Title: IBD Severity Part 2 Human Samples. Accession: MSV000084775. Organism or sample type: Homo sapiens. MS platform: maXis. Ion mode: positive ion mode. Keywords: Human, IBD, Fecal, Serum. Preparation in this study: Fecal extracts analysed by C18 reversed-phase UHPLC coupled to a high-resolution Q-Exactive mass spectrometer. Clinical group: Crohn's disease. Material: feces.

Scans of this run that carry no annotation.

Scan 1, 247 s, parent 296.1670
96.0807 / 18, 106.0657 / 17, 110.0605 / 38, 124.0763 / 100, 125.0819 / 20
126.0909 / 14, 131.0004 / 9, 136.0758 / 11, 164.0699 / 28, 180.1028 / 9
212.1275 / 11, 214.9230 / 9, 225.1382 / 15, 268.1375 / 9, 283.1438 / 13
285.1635 / 44, 286.1603 / 11, 287.1648 / 8

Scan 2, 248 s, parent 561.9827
133.0855 / 93, 155.0718 / 20, 217.1525 / 23, 305.1600 / 31, 307.1685 / 24
327.2116 / 25, 347.2187 / 21, 374.7484 / 21, 480.3277 / 24, 481.2603 / 38
482.2589 / 19, 541.3487 / 36, 558.6954 / 24, 559.9646 / 66, 560.2261 / 26
560.2968 / 100, 560.3890 / 44

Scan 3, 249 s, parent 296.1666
96.0823 / 32, 110.0624 / 38, 124.0766 / 100, 125.0829 / 70, 164.0732 / 14
165.0698 / 9, 177.0907 / 9, 179.0943 / 11, 180.1014 / 12, 211.1234 / 16
250.9334 / 8, 267.1715 / 9, 270.1307 / 8, 271.1386 / 18, 283.1423 / 11
284.1480 / 11, 285.1608 / 55, 286.1658 / 16

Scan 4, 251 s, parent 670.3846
120.0816 / 70, 133.0833 / 56, 144.0803 / 61, 188.0999 / 55, 210.1195 / 100
413.2665 / 56, 445.1694 / 52, 474.9565 / 60, 504.2262 / 57, 533.3165 / 76
543.2932 / 53, 601.3820 / 65, 612.3425 / 64, 630.8813 / 52, 638.2159 / 58
652.0151 / 92, 655.2955 / 87, 667.3214 / 63

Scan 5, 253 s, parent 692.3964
133.0865 / 18, 166.0930 / 13, 177.1102 / 11, 188.1051 / 18, 232.1255 / 6
456.7134 / 5, 464.7955 / 6, 552.3030 / 6, 556.2712 / 5, 564.2692 / 5
650.8752 / 7, 666.8457 / 5, 688.8192 / 5, 689.3080 / 10, 689.3712 / 9
689.8801 / 7, 690.3626 / 9, 692.3874 / 100

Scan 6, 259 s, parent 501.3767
73.0280 / 32, 89.0612 / 53, 95.0853 / 33, 124.0762 / 100, 131.1238 / 30
133.0833 / 37, 142.9371 / 45, 247.9670 / 30, 315.0770 / 31, 397.0353 / 43
451.5541 / 31

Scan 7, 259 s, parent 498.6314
103.0390 / 37, 124.0818 / 57, 133.0840 / 100, 135.1158 / 47, 144.0761 / 49
173.0773 / 48, 177.1115 / 45, 199.0927 / 35, 221.1348 / 38, 262.1367 / 40
291.1671 / 41, 305.1068 / 34, 309.1663 / 37, 364.1627 / 49, 393.2066 / 40
408.1826 / 34, 410.2375 / 35, 496.2892 / 53

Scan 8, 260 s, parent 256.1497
79.0552 / 18, 85.0288 / 100, 91.0544 / 30, 93.0710 / 23, 95.0848 / 11
102.0914 / 14, 103.0396 / 18, 105.0707 / 30, 107.0499 / 13, 117.0710 / 15
119.0869 / 26, 131.0846 / 23, 133.1017 / 15, 144.1027 / 47, 145.1010 / 24
162.1128 / 82, 163.1142 / 13, 231.1386 / 20

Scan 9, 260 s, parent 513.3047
85.0281 / 7, 130.0866 / 9, 131.0871 / 4, 133.0857 / 4, 144.1027 / 5
148.0968 / 5, 331.1854 / 5, 511.2827 / 100

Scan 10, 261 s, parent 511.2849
85.0283 / 7, 130.0871 / 3, 131.0885 / 2, 144.0759 / 1, 144.1037 / 9
145.0599 / 1, 159.1189 / 2, 166.0841 / 2, 168.1031 / 2, 183.0651 / 2
211.1461 / 2, 232.1122 / 2, 313.2058 / 2, 329.1154 / 2, 331.1914 / 6
376.2513 / 3, 494.2917 / 2, 511.2834 / 100

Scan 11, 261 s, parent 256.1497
67.0544 / 8, 79.0545 / 25, 81.0711 / 8, 85.0287 / 100, 91.0550 / 28
93.0705 / 13, 95.0864 / 12, 103.0396 / 15, 105.0700 / 23, 107.0490 / 10
117.0702 / 15, 119.0859 / 11, 131.0856 / 19, 133.0650 / 7, 133.1024 / 6
144.1021 / 23, 145.1029 / 10, 162.1133 / 55

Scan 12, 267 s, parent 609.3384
124.0786 / 8, 129.0683 / 4, 166.0884 / 8, 180.1018 / 100, 181.1081 / 19
303.1723 / 72, 304.1763 / 14, 358.1929 / 5, 484.2408 / 12

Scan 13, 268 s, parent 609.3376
86.0592 / 5, 89.0601 / 9, 102.0679 / 5, 124.0797 / 8, 131.0857 / 5
133.0870 / 15, 142.0829 / 5, 146.0937 / 5, 164.0695 / 5, 177.1115 / 11
180.1018 / 100, 181.1054 / 14, 303.1706 / 64, 304.1716 / 13, 317.1521 / 6
329.1521 / 5, 485.2453 / 6, 607.4200 / 5

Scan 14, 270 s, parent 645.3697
86.0969 / 27, 89.0589 / 78, 124.0791 / 54, 133.0850 / 64, 144.0770 / 100
146.0942 / 34, 166.0893 / 78, 177.1149 / 49, 188.1095 / 46, 199.1257 / 52
210.1159 / 57, 223.1571 / 34, 232.1271 / 39, 387.7354 / 39, 520.2103 / 28
606.3208 / 34, 642.3192 / 36, 643.3528 / 39

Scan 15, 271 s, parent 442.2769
107.0864 / 20, 108.0427 / 15, 125.0943 / 18, 128.1046 / 28, 142.0269 / 100
182.0808 / 17, 201.1612 / 23, 223.1826 / 24, 235.1780 / 33, 263.0490 / 15
264.9399 / 15, 283.2398 / 31, 314.2379 / 17, 362.1271 / 17, 368.2917 / 16
427.2032 / 16

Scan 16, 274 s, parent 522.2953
89.0605 / 27, 102.0687 / 8, 124.0822 / 8, 133.0862 / 24, 144.0782 / 8
148.0047 / 31, 166.0899 / 19, 177.1108 / 13, 188.1026 / 9, 232.1299 / 12
361.2489 / 8, 486.2644 / 100, 487.2655 / 30, 488.2668 / 15, 504.2784 / 42
505.2803 / 15, 519.3739 / 8, 520.2744 / 8

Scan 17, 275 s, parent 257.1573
67.0548 / 6, 79.0545 / 18, 81.0698 / 9, 85.0286 / 100, 91.0538 / 16
93.0701 / 11, 95.0870 / 10, 103.0387 / 9, 105.0703 / 26, 107.0490 / 16
119.0856 / 18, 133.0653 / 8, 133.1015 / 6, 144.1017 / 22, 147.0818 / 5
151.0781 / 5, 162.1127 / 57, 163.1159 / 9

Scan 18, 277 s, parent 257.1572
79.0536 / 17, 81.0695 / 10, 85.0284 / 100, 88.0403 / 8, 91.0542 / 15
93.0700 / 7, 95.0853 / 13, 105.0705 / 45, 107.0501 / 15, 109.1005 / 8
119.0502 / 8, 119.0854 / 21, 121.0651 / 10, 133.0658 / 13, 133.1005 / 11
144.1015 / 39, 162.1125 / 81, 165.0906 / 11

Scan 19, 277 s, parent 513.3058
85.0290 / 38, 93.0698 / 13, 105.0700 / 7, 119.0849 / 10, 130.0864 / 28
133.1017 / 5, 142.9433 / 11, 144.1025 / 23, 148.0965 / 10, 161.1326 / 5
189.1647 / 10, 203.1802 / 9, 231.1751 / 7, 274.1122 / 7, 333.2058 / 22
334.2103 / 8, 378.2676 / 7, 513.2992 / 100

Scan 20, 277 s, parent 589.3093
299.1400 / 8, 343.1617 / 5, 346.1925 / 9, 347.2018 / 5, 348.2080 / 20
349.2125 / 4, 392.1977 / 13, 405.2030 / 4, 406.2140 / 15, 407.2156 / 6
421.2373 / 23, 422.2398 / 5, 447.2155 / 4, 464.2184 / 100, 465.2240 / 97
466.2285 / 39, 467.2397 / 6

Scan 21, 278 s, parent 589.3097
299.1383 / 5, 333.1852 / 7, 343.1707 / 5, 346.1924 / 12, 348.2090 / 25
349.2096 / 7, 392.1974 / 13, 405.2047 / 9, 406.2124 / 23, 407.2155 / 6
421.2372 / 19, 422.2417 / 9, 447.2198 / 5, 464.2178 / 93, 465.2239 / 100
466.2309 / 35, 467.2364 / 7, 589.3031 / 22

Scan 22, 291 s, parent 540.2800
142.0259 / 6, 162.1124 / 100, 163.1156 / 5, 189.0423 / 7, 195.9608 / 9
233.0656 / 7, 251.0840 / 6, 277.0989 / 8, 337.1575 / 7, 350.1731 / 6
379.1692 / 5, 465.2520 / 5, 481.2106 / 7, 483.1977 / 5, 520.2451 / 27
521.2431 / 8, 537.1167 / 5, 538.2495 / 65

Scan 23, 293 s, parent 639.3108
73.0286 / 20, 80.0549 / 21, 87.0450 / 40, 89.0605 / 100, 102.0683 / 38
124.0809 / 59, 133.0865 / 100, 144.0778 / 51, 146.0980 / 17, 166.0901 / 25
177.1127 / 78, 188.1046 / 31, 190.1204 / 21, 301.1558 / 44, 429.1649 / 33
430.1741 / 19, 431.1821 / 16, 516.2315 / 16

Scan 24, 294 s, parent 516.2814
87.0437 / 4, 89.0595 / 10, 102.0676 / 7, 124.0801 / 5, 133.0871 / 5
142.9386 / 16, 162.1136 / 100, 163.1167 / 9, 313.1593 / 10, 337.1570 / 4
355.1669 / 4, 395.2611 / 5, 453.2885 / 5, 457.1968 / 7, 514.3522 / 16

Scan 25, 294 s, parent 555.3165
73.0277 / 12, 80.0540 / 13, 85.0280 / 12, 89.0597 / 100, 102.0691 / 27
124.0813 / 24, 130.0498 / 14, 133.0861 / 85, 144.0780 / 32, 166.0904 / 28
168.1067 / 11, 174.0746 / 14, 175.0853 / 16, 177.1114 / 50, 188.1022 / 19
199.0944 / 12, 232.1348 / 12, 529.2109 / 12

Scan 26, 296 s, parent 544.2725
89.0596 / 7, 102.0698 / 3, 124.0825 / 1, 131.0845 / 1, 133.0864 / 6
144.0770 / 3, 177.1126 / 3, 196.0836 / 1, 242.0039 / 1, 262.1291 / 1
403.7107 / 1, 508.2457 / 2, 523.2537 / 1, 524.2227 / 1, 526.2529 / 3
529.2142 / 1, 542.2440 / 3, 544.2667 / 100

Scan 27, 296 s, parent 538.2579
73.0291 / 1, 124.0798 / 2, 133.0858 / 1, 145.1316 / 2, 207.0585 / 1
297.1479 / 1, 337.2559 / 1, 482.3816 / 1, 502.1736 / 2, 502.2310 / 13
503.2321 / 6, 504.2354 / 1, 520.2407 / 25, 521.2440 / 7, 522.2385 / 3
535.2861 / 1, 536.2256 / 1, 538.2521 / 100

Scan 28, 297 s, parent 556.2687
85.0283 / 49, 89.0598 / 50, 95.0866 / 13, 102.0667 / 21, 117.0694 / 16
121.1024 / 16, 122.0277 / 31, 124.0819 / 13, 130.0865 / 45, 131.0868 / 21
144.1005 / 28, 145.1032 / 16, 177.1104 / 13, 274.1149 / 13, 331.1901 / 32
538.2552 / 13, 553.2947 / 100, 554.2963 / 37

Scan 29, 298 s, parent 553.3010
85.0295 / 57, 89.0612 / 20, 119.0852 / 13, 122.0292 / 10, 124.0819 / 9
130.0856 / 31, 133.1024 / 15, 144.1033 / 14, 159.1152 / 13, 173.1351 / 8
274.1111 / 15, 275.1140 / 9, 331.1887 / 22, 395.2215 / 8, 413.2404 / 13
425.2584 / 9, 529.2122 / 9, 553.2963 / 100

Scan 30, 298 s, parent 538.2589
89.0610 / 8, 107.0851 / 3, 124.0811 / 5, 133.0867 / 9, 144.0794 / 7
152.0660 / 3, 166.0928 / 7, 177.1157 / 5, 189.0454 / 5, 207.0534 / 4
210.1213 / 3, 213.9669 / 3, 221.1401 / 3, 254.1450 / 3, 502.2333 / 6
520.2374 / 12, 521.2375 / 7, 538.2509 / 100

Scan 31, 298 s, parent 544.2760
80.0544 / 45, 87.0431 / 48, 89.0597 / 80, 152.0591 / 43, 166.0939 / 56
179.9789 / 48, 188.1035 / 100, 207.0481 / 46, 210.1174 / 36, 218.1084 / 45
232.1283 / 51, 240.1051 / 38, 251.0779 / 47, 471.2671 / 40, 508.2451 / 55
521.2755 / 47, 541.3189 / 56, 542.2471 / 39

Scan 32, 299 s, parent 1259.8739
205.1097 / 100, 644.0403 / 90, 1092.4089 / 84, 1204.5337 / 87

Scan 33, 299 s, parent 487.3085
142.9389 / 100, 161.1316 / 17, 162.1127 / 15, 317.7555 / 13, 337.0504 / 14
338.0884 / 17, 361.1413 / 14, 381.1932 / 14, 440.7281 / 14, 473.2560 / 15
485.2761 / 17

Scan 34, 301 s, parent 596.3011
89.0592 / 100, 102.0667 / 51, 133.0854 / 62, 146.0923 / 50, 166.0876 / 97
187.0885 / 36, 188.1018 / 32, 207.0500 / 41, 232.1249 / 46, 233.0680 / 40
251.0754 / 51, 350.1623 / 32, 453.9034 / 38, 497.2250 / 36, 525.2939 / 39
578.2687 / 35, 594.2654 / 43, 594.3323 / 47

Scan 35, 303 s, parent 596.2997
80.0539 / 15, 89.0594 / 54, 102.0669 / 43, 124.0798 / 47, 131.0683 / 10
133.0849 / 100, 144.0753 / 43, 146.0935 / 27, 155.0972 / 14, 166.0890 / 25
168.1049 / 17, 177.1100 / 60, 188.1008 / 22, 193.1097 / 11, 210.1129 / 20
221.1386 / 18, 232.1278 / 14, 254.1371 / 9

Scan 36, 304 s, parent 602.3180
89.0598 / 48, 102.0671 / 43, 124.0803 / 78, 131.0705 / 13, 133.0859 / 100
137.0630 / 9, 144.0780 / 13, 146.0934 / 30, 155.0989 / 34, 166.0895 / 15
168.1057 / 16, 177.1127 / 54, 178.1147 / 9, 188.1030 / 23, 210.1174 / 13
232.1312 / 11, 265.1646 / 10, 602.3106 / 19

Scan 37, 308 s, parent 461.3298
89.0592 / 3, 107.0888 / 4, 124.0807 / 3, 175.1602 / 3, 298.1437 / 3
305.1493 / 2, 401.7942 / 3, 421.2208 / 3, 457.2481 / 2, 458.8269 / 3
461.3251 / 100

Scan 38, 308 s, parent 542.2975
73.0291 / 6, 80.0523 / 6, 89.0599 / 18, 103.0391 / 5, 124.0830 / 6
133.0870 / 19, 144.0760 / 11, 159.1191 / 6, 161.0647 / 6, 162.1133 / 100
163.1156 / 11, 175.0876 / 8, 177.1113 / 7, 196.0843 / 5, 339.1727 / 13
340.1730 / 6, 483.2182 / 10, 523.2993 / 5

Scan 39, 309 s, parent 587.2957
73.0297 / 14, 89.0608 / 23, 90.0650 / 7, 102.0695 / 15, 124.0813 / 15
133.0877 / 23, 144.0794 / 17, 155.1028 / 7, 177.1129 / 14, 188.1018 / 21
190.1217 / 7, 221.1439 / 8, 251.0832 / 17, 299.1424 / 100, 300.1462 / 21
301.1576 / 9, 481.2667 / 10, 587.2916 / 76

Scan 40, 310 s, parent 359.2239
81.0698 / 7, 121.1012 / 13, 185.1375 / 5, 203.1661 / 6, 227.0708 / 6
346.2777 / 13, 359.2207 / 100

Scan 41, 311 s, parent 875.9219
89.0603 / 39, 117.0914 / 14, 124.0798 / 23, 133.0873 / 100, 146.0934 / 27
155.1013 / 22, 166.0927 / 21, 168.1070 / 27, 175.0938 / 19, 177.1138 / 71
199.1273 / 15, 212.1324 / 12, 219.1235 / 17, 221.1398 / 22, 232.1369 / 20
243.1572 / 18, 265.1666 / 18, 276.1611 / 14

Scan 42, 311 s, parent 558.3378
80.0559 / 8, 85.0306 / 9, 89.0601 / 15, 102.0704 / 10, 124.0801 / 12
133.0880 / 28, 144.0798 / 9, 146.0955 / 10, 177.1111 / 16, 210.1164 / 8
221.1404 / 7, 333.2076 / 13, 357.2814 / 14, 358.2862 / 9, 473.1942 / 20
555.3121 / 100, 556.3164 / 47, 558.3373 / 9

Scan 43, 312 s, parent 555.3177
73.0285 / 32, 85.0280 / 100, 89.0594 / 69, 93.0697 / 13, 102.0669 / 16
119.0854 / 18, 124.0791 / 21, 130.0869 / 19, 133.0854 / 36, 144.1013 / 30
177.1100 / 23, 183.0630 / 16, 189.1629 / 22, 203.1789 / 16, 215.1792 / 14
274.1078 / 19, 333.2025 / 49, 395.2919 / 13

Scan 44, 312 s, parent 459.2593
85.0264 / 5, 103.0397 / 7, 133.0816 / 7, 162.1118 / 100, 163.1105 / 8
298.1484 / 15, 316.1530 / 5, 400.1767 / 10, 401.1822 / 9

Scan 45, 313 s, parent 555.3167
73.0277 / 42, 80.0529 / 20, 85.0274 / 100, 87.0417 / 21, 89.0588 / 60
102.0649 / 38, 119.0846 / 53, 122.0232 / 20, 124.0776 / 30, 130.0844 / 46
133.0847 / 70, 144.0987 / 25, 177.1083 / 42, 189.1602 / 32, 203.1766 / 27
274.1076 / 22, 333.1982 / 42, 357.2692 / 51

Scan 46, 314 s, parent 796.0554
73.0277 / 29, 80.0532 / 16, 87.0422 / 29, 89.0581 / 62, 102.0648 / 65
124.0774 / 53, 133.0829 / 100, 137.0589 / 13, 144.0743 / 18, 146.0910 / 34
155.0963 / 17, 166.0856 / 17, 168.1019 / 16, 177.1079 / 80, 188.1007 / 25
190.1155 / 13, 210.1091 / 12, 221.1328 / 12

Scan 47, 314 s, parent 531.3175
73.0269 / 52, 80.0542 / 31, 87.0419 / 17, 89.0573 / 100, 102.0652 / 41
115.0755 / 11, 124.0783 / 26, 133.0832 / 69, 143.0634 / 10, 144.0738 / 23
168.1054 / 12, 177.1082 / 41, 188.1031 / 14, 196.0806 / 16, 465.2435 / 10
528.2647 / 13, 528.3085 / 21, 529.3214 / 13

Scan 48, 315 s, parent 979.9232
87.0419 / 18, 89.0577 / 45, 102.0644 / 25, 117.0895 / 11, 124.0757 / 21
131.0662 / 14, 133.0821 / 100, 146.0890 / 21, 155.0939 / 14, 159.0980 / 9
166.0834 / 14, 168.1003 / 9, 175.0895 / 12, 177.1067 / 45, 188.0966 / 10
190.1149 / 11, 199.1160 / 10, 221.1305 / 15

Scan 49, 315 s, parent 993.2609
89.0569 / 55, 117.0874 / 20, 131.0657 / 13, 133.0814 / 100, 146.0906 / 26
155.0977 / 20, 168.1022 / 35, 175.0930 / 22, 177.1066 / 78, 190.1153 / 14
199.1200 / 28, 219.1162 / 16, 221.1333 / 48, 243.1408 / 20, 245.1279 / 12
265.1566 / 28, 309.1821 / 13, 353.2062 / 17

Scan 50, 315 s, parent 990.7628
87.0406 / 17, 89.0575 / 36, 113.0561 / 20, 117.0879 / 22, 124.0769 / 18
133.0825 / 100, 155.0935 / 19, 161.1124 / 18, 168.1031 / 28, 175.0927 / 22
177.1062 / 88, 178.1116 / 17, 190.1142 / 34, 199.1191 / 29, 221.1319 / 66
243.1440 / 19, 265.1563 / 33, 309.1792 / 30

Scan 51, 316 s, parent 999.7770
89.0576 / 43, 117.0865 / 17, 124.0775 / 29, 131.0656 / 18, 133.0824 / 100
146.0901 / 22, 155.0949 / 20, 177.1071 / 88, 190.1140 / 21, 199.1202 / 37
212.1259 / 13, 221.1316 / 49, 222.1376 / 15, 232.1234 / 16, 243.1442 / 28
265.1579 / 23, 309.1813 / 23, 353.2060 / 21

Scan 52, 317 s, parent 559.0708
73.0279 / 60, 80.0539 / 36, 87.0428 / 15, 89.0586 / 85, 102.0660 / 55
124.0791 / 54, 133.0849 / 100, 134.0875 / 17, 137.0616 / 15, 144.0761 / 23
146.0906 / 12, 166.0895 / 22, 174.0719 / 14, 177.1117 / 41, 196.0829 / 12
207.0514 / 12, 240.1117 / 13, 284.1385 / 11

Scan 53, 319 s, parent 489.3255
73.0292 / 72, 80.0555 / 16, 87.0442 / 42, 89.0588 / 100, 102.0680 / 62
109.0641 / 19, 133.0865 / 98, 137.0652 / 29, 147.1049 / 23, 159.1176 / 24
162.1130 / 98, 163.1138 / 19, 174.0723 / 19, 177.1078 / 18, 190.1221 / 16
218.0993 / 21, 251.0764 / 18, 300.0252 / 17

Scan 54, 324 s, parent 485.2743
162.1129 / 100, 163.1171 / 11, 324.1621 / 7, 426.1945 / 10

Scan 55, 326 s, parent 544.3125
162.1129 / 100, 163.1151 / 9, 341.1832 / 13, 383.1971 / 5, 485.2313 / 19

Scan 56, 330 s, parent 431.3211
84.0804 / 14, 95.0852 / 14, 119.0854 / 27, 129.1015 / 18, 130.0858 / 19
143.0830 / 13, 145.1005 / 23, 147.1131 / 20, 159.1157 / 16, 173.1335 / 18
199.1485 / 16, 213.1637 / 33, 254.2022 / 17, 255.2112 / 21, 367.3000 / 39
413.3047 / 100, 414.3080 / 25, 429.2320 / 13

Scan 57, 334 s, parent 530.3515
140.0690 / 2, 309.1324 / 2, 357.2824 / 3, 401.1804 / 2, 409.1757 / 2
410.1932 / 2, 411.2003 / 4, 413.2470 / 3, 428.2003 / 3, 429.2003 / 4
431.2481 / 6, 437.2570 / 3, 449.2640 / 2, 468.3479 / 3, 512.3358 / 11
523.2937 / 2, 528.2694 / 6, 530.3463 / 100

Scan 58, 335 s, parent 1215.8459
357.2810 / 7, 821.5220 / 13, 822.0252 / 5, 822.5237 / 7, 823.5393 / 100
824.5446 / 40, 825.5467 / 12, 826.5519 / 4, 827.5470 / 5, 841.5488 / 23
842.5574 / 15, 843.5532 / 6, 1213.8190 / 7, 1215.8323 / 49

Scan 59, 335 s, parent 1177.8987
357.2800 / 100, 358.2829 / 27, 359.2858 / 4, 373.2729 / 4, 375.2900 / 89
376.2933 / 24, 391.2836 / 18, 392.2867 / 6, 749.5727 / 12, 750.5724 / 6

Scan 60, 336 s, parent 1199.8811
413.2663 / 4, 415.2823 / 100, 416.2855 / 32, 417.2909 / 4, 805.5594 / 15
806.5618 / 11, 807.5712 / 13, 808.5751 / 7

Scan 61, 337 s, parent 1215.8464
821.5267 / 6, 823.5398 / 100, 824.5432 / 50, 825.5465 / 16, 1215.8323 / 14

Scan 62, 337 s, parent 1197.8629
413.2670 / 8, 415.2827 / 100, 416.2860 / 25, 805.5588 / 19, 806.5638 / 11
807.5670 / 24, 808.5706 / 14, 809.5665 / 6

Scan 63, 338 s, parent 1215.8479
821.5245 / 9, 822.5271 / 6, 823.5393 / 100, 824.5428 / 50, 825.5442 / 14
1215.8302 / 16

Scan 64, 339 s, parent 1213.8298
435.2496 / 4, 819.5076 / 100, 820.5114 / 55, 821.5217 / 56, 822.5279 / 23
823.5300 / 11, 825.5251 / 40, 826.5272 / 15, 827.5331 / 6, 837.5185 / 5
1209.7891 / 4, 1210.7843 / 10, 1211.7966 / 10, 1213.8204 / 4

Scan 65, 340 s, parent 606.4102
309.2578 / 6, 355.2633 / 11, 357.2800 / 15, 373.2743 / 14, 391.2853 / 4
392.2486 / 8, 401.2530 / 33, 401.7549 / 17, 402.2570 / 5, 410.2581 / 100
410.7593 / 55, 411.2628 / 15, 419.2626 / 5

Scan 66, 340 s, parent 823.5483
355.2639 / 24, 373.2755 / 35, 391.2845 / 39, 413.2650 / 13, 429.2389 / 26
430.2386 / 16, 435.2476 / 69, 436.2530 / 20, 465.2486 / 12, 605.3994 / 13
605.8942 / 12, 624.3671 / 36, 624.8706 / 28, 625.3752 / 13, 805.5245 / 13
819.5037 / 25, 820.5120 / 27, 821.5231 / 100

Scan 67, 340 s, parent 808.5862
413.2669 / 100, 414.2701 / 74, 415.2755 / 19

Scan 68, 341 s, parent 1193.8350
413.2676 / 100, 414.2709 / 28, 415.2784 / 4, 431.2784 / 5, 803.5441 / 98
804.5482 / 55, 805.5504 / 12, 806.5499 / 5

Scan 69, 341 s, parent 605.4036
133.0859 / 9, 146.0956 / 6, 177.1122 / 8, 309.2609 / 9, 355.2649 / 23
357.2802 / 18, 358.2828 / 6, 373.2740 / 20, 391.2827 / 7, 392.2478 / 11
392.7483 / 8, 401.2538 / 51, 401.7520 / 18, 402.2652 / 8, 410.2586 / 100
410.7595 / 71, 411.2619 / 15, 411.7654 / 7

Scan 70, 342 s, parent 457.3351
413.2661 / 100, 414.2715 / 36, 415.2727 / 11, 419.2301 / 4, 437.2481 / 5

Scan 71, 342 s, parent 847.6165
89.0584 / 5, 177.1116 / 4, 392.2850 / 4, 411.2516 / 13, 413.2661 / 100
414.2691 / 34, 431.2790 / 7, 455.2583 / 6, 457.3308 / 66, 458.3323 / 19
459.3414 / 9

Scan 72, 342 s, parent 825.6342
309.2579 / 18, 337.2549 / 8, 355.2639 / 51, 357.2797 / 9, 371.2608 / 16
372.2631 / 11, 373.2751 / 100, 374.2779 / 31, 391.2865 / 76, 392.2867 / 17
413.2671 / 9, 417.3391 / 8, 435.2527 / 38, 436.2460 / 9, 604.8892 / 9
605.8950 / 7, 821.5305 / 10, 822.5242 / 9

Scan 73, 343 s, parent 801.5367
411.2516 / 100, 412.2539 / 27, 413.2655 / 46, 414.2695 / 10

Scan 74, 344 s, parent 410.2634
145.1040 / 25, 147.1169 / 46, 189.1295 / 13, 197.1311 / 15, 285.1895 / 14
309.2598 / 54, 310.2568 / 22, 325.2527 / 71, 337.2501 / 18, 355.2657 / 100
371.2560 / 17, 372.2619 / 27, 377.2917 / 16, 395.2926 / 45, 400.2446 / 32
407.3298 / 34, 408.2473 / 35, 408.3335 / 24
